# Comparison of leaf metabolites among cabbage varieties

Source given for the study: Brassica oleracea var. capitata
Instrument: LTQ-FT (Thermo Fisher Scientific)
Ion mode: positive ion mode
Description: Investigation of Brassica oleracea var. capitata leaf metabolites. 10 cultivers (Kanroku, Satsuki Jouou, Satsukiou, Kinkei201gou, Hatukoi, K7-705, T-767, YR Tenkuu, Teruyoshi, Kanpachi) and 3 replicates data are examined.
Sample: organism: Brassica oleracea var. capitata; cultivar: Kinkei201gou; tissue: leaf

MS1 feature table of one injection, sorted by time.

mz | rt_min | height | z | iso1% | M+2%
812.422 | 28.92 | 1.0e4 | - | - | -
382.029 | 28.95 | 2.0e4 | - | - | -
1121.730 | 28.95 | 1.5e4 | - | - | -
852.559 | 28.95 | 1.1e4 | - | - | -
812.411 | 28.95 | 9.5e3 | - | - | -
309.997 | 28.99 | 1.3e4 | - | - | -
199.029 | 28.99 | 9.3e3 | - | - | -
381.035 | 29.02 | 2.8e4 | - | - | -
239.212 | 29.02 | 7.3e3 | - | - | -
540.603 | 29.05 | 1.1e4 | - | - | -
469.347 | 29.08 | 1.0e4 | - | - | -
811.877 | 29.08 | 8.3e3 | - | - | -
382.029 | 29.13 | 2.6e4 | - | - | -
198.185 | 29.13 | 7.1e3 | - | - | -
199.029 | 29.17 | 1.0e4 | - | - | -
545.943 | 29.17 | 8.7e3 | - | - | -
1495.787 | 29.20 | 1.6e4 | - | - | -
843.453 | 29.20 | 1.0e4 | - | - | -
223.491 | 29.20 | 7.0e3 | - | - | -
266.232 | 29.23 | 4.4e4 | - | - | -
541.281 | 29.26 | 2.9e4 | - | - | -
249.206 | 29.26 | 2.0e4 | - | - | -
610.274 | 29.26 | 1.8e4 | - | - | -
241.074 | 29.26 | 1.2e4 | - | - | -
142.097 | 29.30 | 1.3e4 | - | - | -
198.185 | 29.35 | 1.4e4 | - | - | -
1147.756 | 29.35 | 1.0e4 | - | - | -
819.415 | 29.38 | 1.1e4 | - | - | -
1124.599 | 29.41 | 8.6e3 | - | - | -
380.038 | 29.44 | 1.7e4 | - | - | -
610.260 | 29.48 | 2.7e4 | - | - | -
199.029 | 29.51 | 1.2e4 | - | - | -
223.495 | 29.56 | 8.3e3 | - | - | -
382.029 | 29.59 | 2.5e4 | - | - | -
324.207 | 29.63 | 9.1e3 | - | - | -
249.206 | 29.66 | 1.6e4 | - | - | -
545.943 | 29.66 | 1.2e4 | - | - | -
308.000 | 29.66 | 1.2e4 | - | - | -
811.901 | 29.66 | 1.2e4 | - | - | -
241.074 | 29.66 | 9.8e3 | - | - | -
608.266 | 29.66 | 9.7e3 | - | - | -
657.265 | 29.66 | 6.9e3 | - | - | -
224.185 | 29.69 | 1.6e4 | - | - | -
812.420 | 29.69 | 1.4e4 | - | - | -
391.284 | 29.69 | 8.4e3 | - | - | -
640.286 | 29.72 | 9.0e3 | - | - | -
726.376 | 29.76 | 8.3e3 | - | - | -
249.201 | 29.76 | 6.4e3 | - | - | -
235.173 | 29.80 | 6.7e3 | - | - | -
1118.793 | 29.80 | 6.6e3 | - | - | -
309.997 | 29.84 | 1.7e4 | - | - | -
308.000 | 29.90 | 1.9e4 | - | - | -
380.038 | 29.93 | 1.5e4 | - | - | -
612.289 | 29.93 | 1.1e4 | - | - | -
381.035 | 29.97 | 3.2e4 | - | - | -
249.206 | 29.97 | 1.6e4 | - | - | -
142.097 | 29.97 | 1.1e4 | - | - | -
376.020 | 29.97 | 6.8e3 | - | - | -
199.029 | 30.00 | 1.4e4 | - | - | -
493.116 | 30.08 | 1.1e4 | - | - | -
609.234 | 30.15 | 1.0e4 | - | - | -
540.604 | 30.15 | 9.8e3 | - | - | -
693.448 | 30.15 | 7.5e3 | - | - | -
810.954 | 30.18 | 8.5e3 | - | - | -
239.212 | 30.21 | 1.0e4 | - | - | -
818.395 | 30.21 | 6.7e3 | 2 | 136 | -
249.206 | 30.26 | 1.6e4 | - | - | -
381.035 | 30.29 | 3.2e4 | - | - | -
224.185 | 30.29 | 1.9e4 | - | - | -
551.852 | 30.33 | 2.0e4 | - | - | -
377.046 | 30.33 | 8.1e3 | - | - | -
1101.620 | 30.36 | 1.4e4 | - | - | -
836.535 | 30.36 | 9.0e3 | - | - | -
834.908 | 30.39 | 1.0e4 | - | - | -
376.021 | 30.39 | 9.3e3 | - | - | -
223.495 | 30.39 | 8.9e3 | - | - | -
378.017 | 30.39 | 7.8e3 | - | - | -
811.376 | 30.46 | 2.0e4 | - | - | -
610.273 | 30.46 | 1.9e4 | - | - | -
198.185 | 30.46 | 1.0e4 | - | - | -
381.035 | 30.51 | 3.6e4 | - | - | -
545.944 | 30.51 | 1.4e4 | - | - | -
224.185 | 30.54 | 1.6e4 | - | - | -
380.039 | 30.54 | 1.5e4 | - | - | -
380.041 | 30.54 | 1.1e4 | - | - | -
381.029 | 30.54 | 6.3e3 | - | - | -
249.206 | 30.57 | 1.5e4 | - | - | -
1118.764 | 30.57 | 1.2e4 | - | - | -
818.368 | 30.57 | 6.8e3 | - | - | -
308.000 | 30.60 | 1.5e4 | - | - | -
142.097 | 30.60 | 1.1e4 | - | - | -
266.232 | 30.67 | 4.4e4 | - | - | -
382.029 | 30.72 | 2.3e4 | - | - | -
640.286 | 30.75 | 9.6e3 | - | - | -
540.622 | 30.78 | 7.0e3 | 3 | 86 | -
435.155 | 30.82 | 3.0e4 | - | - | -
811.401 | 30.82 | 2.8e4 | - | - | -
249.206 | 30.82 | 1.6e4 | - | - | -
224.185 | 30.82 | 1.6e4 | - | - | -
452.181 | 30.82 | 9.3e3 | - | - | -
199.029 | 30.85 | 8.9e3 | - | - | -
579.270 | 30.85 | 7.9e3 | - | - | -
1126.686 | 30.85 | 6.8e3 | - | - | -
1102.740 | 30.94 | 8.9e3 | - | - | -
711.496 | 31.02 | 7.9e3 | - | - | -
241.074 | 31.05 | 1.2e4 | - | - | -
1123.721 | 31.05 | 9.0e3 | - | - | -
818.396 | 31.05 | 7.4e3 | - | - | -
267.235 | 31.05 | 6.8e3 | - | - | -
836.536 | 31.09 | 1.0e4 | - | - | -
199.029 | 31.15 | 8.3e3 | - | - | -
551.351 | 31.20 | 3.1e4 | - | - | -
249.206 | 31.20 | 1.7e4 | - | - | -
811.919 | 31.24 | 3.9e4 | - | - | -
641.270 | 31.24 | 1.5e4 | - | - | -
811.902 | 31.30 | 1.4e4 | - | - | -
142.097 | 31.30 | 1.1e4 | - | - | -
693.449 | 31.30 | 1.0e4 | - | - | -
811.877 | 31.30 | 7.1e3 | - | - | -
726.343 | 31.30 | 6.2e3 | - | - | -
379.034 | 31.33 | 1.8e4 | - | - | -
198.185 | 31.33 | 8.1e3 | - | - | -
381.026 | 31.36 | 7.9e3 | - | - | -
381.035 | 31.40 | 3.4e4 | - | - | -
309.997 | 31.40 | 1.6e4 | - | - | -
834.407 | 31.40 | 1.2e4 | - | - | -
818.394 | 31.40 | 7.0e3 | - | - | -
266.232 | 31.43 | 4.6e4 | - | - | -
541.281 | 31.43 | 3.1e4 | - | - | -
1104.704 | 31.43 | 1.0e4 | - | - | -
541.614 | 31.43 | 9.7e3 | - | - | -
726.345 | 31.46 | 7.1e3 | - | - | -
540.623 | 31.46 | 6.5e3 | - | - | -
224.185 | 31.50 | 1.6e4 | - | - | -
810.955 | 31.53 | 1.1e4 | - | - | -
198.185 | 31.56 | 1.5e4 | - | - | -
378.039 | 31.60 | 5.0e4 | - | - | -
1126.686 | 31.63 | 1.1e4 | - | - | -
540.927 | 31.63 | 8.1e3 | - | - | -
469.347 | 31.63 | 8.0e3 | - | - | -
540.603 | 31.66 | 1.3e4 | - | - | -
611.277 | 31.66 | 7.3e3 | - | - | -
1146.752 | 31.69 | 9.0e3 | - | - | -
377.046 | 31.69 | 8.5e3 | - | - | -
470.357 | 31.73 | 3.6e4 | - | - | -
382.029 | 31.73 | 2.3e4 | - | - | -
626.278 | 31.76 | 7.9e3 | - | - | -
609.234 | 31.79 | 8.2e3 | - | - | -
381.035 | 31.82 | 3.1e4 | - | - | -
308.000 | 31.82 | 2.0e4 | - | - | -
1495.785 | 31.82 | 1.3e4 | - | - | -
142.097 | 31.86 | 9.9e3 | - | - | -
391.284 | 31.86 | 9.7e3 | - | - | -
710.483 | 31.86 | 8.9e3 | - | - | -
224.185 | 31.92 | 1.6e4 | - | - | -
727.328 | 31.92 | 7.8e3 | - | - | -
223.496 | 31.98 | 1.2e4 | - | - | -
1118.794 | 31.98 | 7.6e3 | - | - | -
811.901 | 32.02 | 1.4e4 | - | - | -
452.181 | 32.08 | 3.5e4 | - | - | -
435.155 | 32.08 | 2.6e4 | - | - | -
545.943 | 32.08 | 1.5e4 | - | - | -
726.344 | 32.08 | 9.3e3 | - | - | -
249.206 | 32.11 | 1.6e4 | - | - | -
308.000 | 32.11 | 1.5e4 | - | - | -
926.468 | 32.15 | 2.8e4 | - | - | -
224.185 | 32.15 | 2.1e4 | - | - | -
1004.499 | 32.19 | 2.3e4 | - | - | -
1101.736 | 32.22 | 1.0e4 | - | - | -
610.305 | 32.22 | 8.7e3 | - | - | -
811.440 | 32.22 | 7.8e3 | - | - | -
382.029 | 32.25 | 2.4e4 | - | - | -
380.039 | 32.25 | 1.6e4 | - | - | -
235.185 | 32.25 | 6.8e3 | - | - | -
843.454 | 32.28 | 1.6e4 | - | - | -
493.116 | 32.28 | 1.5e4 | - | - | -
308.000 | 32.28 | 1.3e4 | - | - | -
315.092 | 32.28 | 9.1e3 | - | - | -
611.287 | 32.32 | 4.8e4 | - | - | -
142.097 | 32.32 | 8.8e3 | - | - | -
495.114 | 32.35 | 1.4e4 | - | - | -
836.536 | 32.35 | 9.6e3 | - | - | -
833.519 | 32.35 | 9.5e3 | - | - | -
376.019 | 32.35 | 7.5e3 | - | - | -
309.997 | 32.38 | 1.8e4 | - | - | -
249.206 | 32.38 | 1.7e4 | - | - | -
540.939 | 32.38 | 1.1e4 | - | - | -
610.273 | 32.42 | 1.9e4 | - | - | -
551.331 | 32.45 | 8.4e3 | - | - | -
239.212 | 32.45 | 7.7e3 | - | - | -
834.408 | 32.48 | 1.0e4 | - | - | -
612.289 | 32.48 | 8.7e3 | - | - | -
381.035 | 32.51 | 3.1e4 | - | - | -
308.000 | 32.51 | 1.8e4 | - | - | -
811.878 | 32.51 | 8.8e3 | - | - | -
469.347 | 32.54 | 1.1e4 | - | - | -
267.236 | 32.54 | 9.4e3 | - | - | -
810.453 | 32.58 | 1.0e4 | - | - | -
223.502 | 32.58 | 9.3e3 | - | - | -
1146.755 | 32.61 | 1.3e4 | - | - | -
